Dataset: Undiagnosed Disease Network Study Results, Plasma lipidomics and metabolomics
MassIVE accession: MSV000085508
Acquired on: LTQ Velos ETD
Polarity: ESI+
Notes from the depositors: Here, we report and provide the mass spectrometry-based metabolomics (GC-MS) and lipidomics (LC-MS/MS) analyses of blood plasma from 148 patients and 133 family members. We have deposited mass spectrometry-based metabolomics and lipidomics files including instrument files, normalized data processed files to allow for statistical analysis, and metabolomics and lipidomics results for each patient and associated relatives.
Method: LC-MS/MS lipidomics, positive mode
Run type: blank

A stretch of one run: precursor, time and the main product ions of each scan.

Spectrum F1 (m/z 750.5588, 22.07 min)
masses: [663.351, 607.416, 732.571, 733.424, 731.602, 690.529, 692.516, 691.591]
heights: [100.0, 11.4, 8.1, 5.9, 4.6, 4.4, 2.2, 2.0]

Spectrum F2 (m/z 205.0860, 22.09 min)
masses: [148.982, 163.884, 145.024, 177.053, 188.059, 146.957, 162.993, 161.102, 144.164, 104.062]
heights: [100.0, 49.5, 43.0, 24.8, 15.9, 12.4, 10.3, 9.3, 9.0, 8.8]

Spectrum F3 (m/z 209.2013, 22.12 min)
masses: [191.042, 149.037, 182.221, 167.030, 139.029, 151.087, 100.059, 135.027, 191.931, 153.112]
heights: [100.0, 60.2, 36.8, 35.9, 24.0, 14.2, 12.1, 10.2, 9.3, 8.3]

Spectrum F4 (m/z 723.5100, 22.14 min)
masses: [706.458, 705.622, 664.534, 704.715, 663.599, 665.455, 688.599, 647.406, 687.489, 662.785]
heights: [100.0, 76.2, 41.8, 35.3, 30.4, 24.9, 16.2, 13.8, 12.3, 11.9]

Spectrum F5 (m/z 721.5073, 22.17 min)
masses: [703.545, 661.300, 702.718, 704.522, 663.592, 647.367, 685.498, 689.452, 686.745, 591.410]
heights: [100.0, 96.6, 46.0, 39.5, 26.9, 25.5, 25.1, 22.7, 18.7, 17.8]

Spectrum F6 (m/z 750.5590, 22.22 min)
masses: [551.329, 607.391, 495.266, 663.456, 750.553, 439.199, 669.487, 109.101, 559.867, 283.264]
heights: [100.0, 81.5, 62.0, 22.3, 8.4, 4.3, 3.6, 3.6, 3.5, 3.4]

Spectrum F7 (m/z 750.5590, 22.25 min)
masses: [663.391, 750.564, 607.379, 732.612, 733.593, 692.609, 690.557, 715.531, 731.669, 714.547]
heights: [100.0, 13.0, 11.3, 10.4, 5.8, 4.5, 3.1, 3.0, 2.8, 2.3]

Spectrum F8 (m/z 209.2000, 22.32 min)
masses: [191.024, 149.014, 182.209, 166.975, 139.013, 135.160, 163.073, 173.222, 152.141, 121.116]
heights: [100.0, 70.8, 50.9, 48.1, 31.3, 7.5, 7.3, 6.5, 6.4, 6.2]

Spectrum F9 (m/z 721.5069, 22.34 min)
masses: [703.589, 661.351, 702.850, 704.643, 663.480, 633.253, 647.281, 689.595, 591.261, 686.825]
heights: [100.0, 65.3, 39.1, 26.9, 24.2, 22.3, 20.9, 13.3, 12.4, 11.8]

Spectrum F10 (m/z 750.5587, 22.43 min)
masses: [663.375, 750.565, 607.328, 732.589, 690.691, 733.681, 731.728, 692.633, 715.698, 689.968]
heights: [100.0, 12.3, 9.8, 9.0, 4.5, 4.4, 4.0, 2.9, 2.9, 2.1]

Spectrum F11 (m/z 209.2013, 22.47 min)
masses: [191.041, 149.100, 182.200, 139.072, 167.042, 151.025, 168.120, 100.138, 177.167, 191.930]
heights: [100.0, 63.6, 56.7, 47.8, 34.2, 15.7, 10.8, 10.6, 9.3, 8.5]

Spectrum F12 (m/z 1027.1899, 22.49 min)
masses: [993.893, 905.945, 1009.871, 1008.748, 905.011, 966.939, 938.601, 831.910, 897.417, 818.046]
heights: [100.0, 34.1, 22.9, 11.9, 5.0, 4.9, 4.2, 4.1, 3.3, 2.9]

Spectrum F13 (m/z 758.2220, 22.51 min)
masses: [281.051, 341.018, 415.037, 221.085, 299.062, 355.071, 149.045, 359.029, 147.066, 225.043]
heights: [100.0, 74.0, 49.7, 45.6, 42.1, 41.4, 41.1, 32.2, 25.9, 18.0]

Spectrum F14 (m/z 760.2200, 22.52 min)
masses: [281.051, 149.045, 341.018, 221.085, 343.016, 283.048, 299.062, 417.035, 147.066, 282.052]
heights: [100.0, 58.9, 56.4, 50.6, 48.0, 45.0, 41.6, 38.9, 38.1, 36.1]

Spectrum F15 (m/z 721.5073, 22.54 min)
masses: [703.554, 661.452, 704.584, 702.773, 658.068, 689.598, 633.435, 663.497, 685.406, 591.404]
heights: [100.0, 56.4, 35.2, 27.3, 19.0, 19.0, 17.6, 16.5, 16.4, 14.5]

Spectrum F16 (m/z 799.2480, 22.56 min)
masses: [295.069, 123.041, 184.074, 181.083, 453.886, 311.059, 350.774, 111.117, 137.059, 119.881]
heights: [100.0, 98.1, 82.9, 75.6, 71.6, 69.2, 66.6, 65.7, 64.6, 62.2]

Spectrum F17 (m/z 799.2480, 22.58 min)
masses: [781.718, 780.651, 739.613, 711.438, 547.255, 740.552, 741.696, 738.633, 763.479, 766.496]
heights: [100.0, 72.1, 34.5, 28.3, 24.2, 17.8, 15.8, 14.8, 12.7, 12.2]

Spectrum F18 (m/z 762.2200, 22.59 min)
masses: [283.048, 281.051, 149.045, 343.016, 282.051, 147.066, 221.085, 417.035, 357.067, 301.059]
heights: [100.0, 80.8, 70.2, 69.9, 60.6, 50.6, 47.5, 47.3, 45.7, 42.3]

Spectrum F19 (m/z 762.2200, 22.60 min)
masses: [282.928, 507.011, 505.076, 280.950, 430.976, 506.088, 281.947, 432.035, 432.979, 283.956]
heights: [100.0, 99.5, 94.0, 77.1, 59.9, 49.3, 44.2, 33.1, 31.7, 31.1]

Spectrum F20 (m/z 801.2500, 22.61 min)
masses: [783.678, 782.757, 713.640, 765.672, 727.441, 741.602, 740.825, 742.566, 739.700, 768.644]
heights: [100.0, 99.7, 25.5, 24.0, 21.2, 20.4, 19.1, 17.3, 16.1, 14.9]

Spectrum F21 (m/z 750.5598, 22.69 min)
masses: [663.368, 732.597, 607.412, 733.485, 731.608, 689.793, 690.547, 715.291, 692.609, 687.535]
heights: [100.0, 13.3, 11.7, 4.3, 3.6, 3.6, 3.5, 3.0, 3.0, 2.8]

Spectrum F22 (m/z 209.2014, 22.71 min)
masses: [191.015, 148.941, 166.903, 182.197, 139.004, 153.021, 177.054, 167.925, 191.906, 151.013]
heights: [100.0, 65.5, 35.1, 33.8, 27.5, 14.6, 9.4, 8.4, 6.8, 5.8]

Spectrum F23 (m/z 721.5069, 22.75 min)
masses: [703.619, 661.326, 702.932, 704.554, 633.447, 663.411, 685.568, 689.413, 686.589, 687.536]
heights: [100.0, 77.5, 68.9, 41.6, 38.7, 37.3, 23.9, 18.4, 17.6, 16.6]

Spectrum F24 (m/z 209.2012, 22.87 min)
masses: [191.039, 149.059, 166.886, 182.168, 139.132, 153.095, 163.063, 151.149, 192.036, 135.113]
heights: [100.0, 58.3, 42.9, 27.6, 26.1, 14.7, 12.8, 10.7, 8.2, 7.2]

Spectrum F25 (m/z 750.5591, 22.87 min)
masses: [551.329, 607.391, 495.266, 663.452, 669.483, 750.555, 580.062, 632.496, 669.701, 183.100]
heights: [100.0, 77.3, 51.7, 17.6, 6.8, 4.4, 3.5, 3.5, 3.5, 3.1]

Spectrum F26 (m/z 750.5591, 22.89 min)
masses: [663.363, 732.630, 607.356, 731.720, 733.621, 690.606, 687.611, 715.724, 692.567, 701.782]
heights: [100.0, 13.6, 10.0, 8.6, 5.8, 3.5, 2.5, 2.5, 2.4, 2.2]

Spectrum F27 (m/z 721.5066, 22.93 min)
masses: [703.594, 661.533, 704.622, 663.556, 685.764, 591.261, 633.495, 702.592, 686.639, 647.361]
heights: [100.0, 49.5, 35.2, 21.9, 18.6, 16.2, 15.2, 14.1, 13.3, 12.3]

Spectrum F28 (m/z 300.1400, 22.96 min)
masses: [282.127, 283.188, 240.277, 241.174, 114.017, 268.268, 212.232, 192.115, 272.108, 259.151]
heights: [100.0, 77.8, 34.6, 24.6, 20.9, 15.8, 11.4, 11.0, 9.4, 6.2]

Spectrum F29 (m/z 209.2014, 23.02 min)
masses: [191.071, 148.928, 167.004, 182.121, 139.062, 100.096, 153.175, 151.156, 168.026, 164.097]
heights: [100.0, 50.0, 33.0, 31.5, 27.2, 12.8, 9.6, 9.5, 8.9, 7.3]

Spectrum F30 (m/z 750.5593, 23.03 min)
masses: [551.329, 607.391, 495.266, 663.455, 669.481, 111.119, 212.974, 531.820, 123.041, 227.964]
heights: [100.0, 79.1, 66.2, 14.5, 6.0, 4.0, 4.0, 3.9, 3.9, 3.7]
